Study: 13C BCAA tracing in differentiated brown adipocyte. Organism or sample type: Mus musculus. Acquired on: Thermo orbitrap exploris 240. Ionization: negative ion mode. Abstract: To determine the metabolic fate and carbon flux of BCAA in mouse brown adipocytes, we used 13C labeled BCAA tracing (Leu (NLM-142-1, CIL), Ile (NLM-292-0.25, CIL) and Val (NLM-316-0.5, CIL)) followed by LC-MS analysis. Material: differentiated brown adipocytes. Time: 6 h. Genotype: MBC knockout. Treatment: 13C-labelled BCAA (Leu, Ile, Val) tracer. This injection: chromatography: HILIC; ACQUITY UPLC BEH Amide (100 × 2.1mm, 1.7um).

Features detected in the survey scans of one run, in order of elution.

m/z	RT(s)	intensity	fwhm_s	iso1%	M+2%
265.075	125	1.9e5	14	-	-
112.015	125	1.4e5	19	-	-
295.140	125	1.2e5	14	-	-
144.030	125	1.2e5	17	-	-
185.118	125	1.1e5	15	-	-
239.023	125	1.1e5	9	-	-
160.974	125	9.9e4	13	-	-
199.098	125	9.5e4	19	-	-
95.976	125	7.3e4	38	-	-
303.021	125	6.8e4	7	-	-
222.953	125	6.7e4	48	-	-
198.041	125	6.5e4	7	-	-
183.087	126	8.1e5	9	-	-
99.009	126	4.8e5	13	14	-
137.046	126	3.4e5	15	-	-
121.089	126	3.0e5	13	-	-
226.043	126	2.2e5	9	-	-
88.040	126	2.0e5	13	-	-
152.006	126	2.0e5	11	-	-
169.062	126	1.2e5	14	-	-
370.954	126	1.2e5	10	-	-
207.051	126	1.1e5	18	-	-
74.025	126	1.1e5	13	-	-
158.977	126	1.0e5	15	-	-
84.009	126	9.5e4	14	-	-
126.031	126	9.2e4	16	-	-
245.140	126	8.9e4	14	-	-
205.035	126	7.0e4	14	-	-
202.084	127	5.4e5	24	-	-
285.011	127	4.1e5	11	-	-
347.280	127	3.2e5	14	-	-
260.000	127	2.7e5	12	-	-
161.046	127	2.0e5	17	-	-
412.905	127	1.8e5	13	-	-
103.004	127	1.7e5	12	-	-
206.021	127	1.2e5	40	-	-
170.046	127	1.1e5	9	-	-
257.176	127	1.0e5	14	-	-
556.857	127	8.9e4	10	-	-
83.025	127	8.6e4	65	-	-
177.056	127	8.3e4	20	-	-
213.113	127	8.3e4	16	-	-
105.019	127	7.6e4	18	-	-
127.015	127	7.5e4	27	-	-
116.072	127	6.6e4	11	-	-
359.047	127	6.5e4	5	-	-
72.993	128	5.4e5	15	-	-
253.021	128	2.6e5	13	-	-
136.108	128	2.4e5	14	-	-
375.311	128	2.1e5	13	-	-
233.010	128	2.0e5	11	-	-
199.978	128	1.6e5	12	-	-
153.004	128	1.5e5	10	-	-
474.854	128	1.4e5	13	-	-
336.910	128	1.3e5	14	-	-
352.938	128	1.2e5	14	-	-
483.273	128	1.1e5	14	-	-
430.861	128	1.1e5	12	-	-
168.989	128	8.3e4	19	-	-
474.908	128	7.7e4	12	-	-
171.066	128	7.7e4	20	-	-
243.054	128	7.1e4	8	-	-
176.984	128	6.8e4	15	-	-
163.051	128	6.8e4	12	-	-
207.033	128	6.5e4	7	-	-
152.035	128	6.5e4	12	-	-
209.067	128	6.2e4	8	-	-
127.017	129	9.2e5	18	-	-
279.029	129	3.8e5	65	-	-
194.057	129	3.1e5	15	-	-
292.977	129	2.5e5	11	-	-
112.023	129	2.4e5	15	-	-
276.943	129	1.2e5	15	-	-
109.942	129	7.0e4	27	-	-
212.006	129	6.3e4	13	-	-
227.202	129	3.3e5	19	-	-
336.964	129	2.9e5	15	-	-
373.296	129	2.4e5	13	23	-
199.171	129	2.2e5	19	-	-
308.135	129	1.8e5	18	-	-
114.028	129	1.4e5	19	-	-
279.054	129	1.3e5	12	-	-
202.090	129	1.2e5	23	-	-
231.087	129	1.2e5	8	-	-
151.069	129	1.2e5	15	-	-
234.008	129	1.1e5	8	-	-
197.012	129	1.0e5	12	-	-
223.046	129	9.9e4	14	-	-
275.057	129	8.5e4	9	-	-
103.031	129	7.7e4	17	-	-
166.070	129	7.4e4	9	-	-
200.002	129	7.1e4	11	-	-
365.117	130	2.7e5	16	21	-
330.902	130	2.2e5	15	-	-
234.098	130	1.7e5	14	-	-
173.118	130	1.7e5	20	-	-
392.905	130	1.4e5	16	-	-
98.025	130	1.3e5	34	-	-
474.965	130	1.2e5	14	-	-
167.035	130	1.1e5	23	-	-
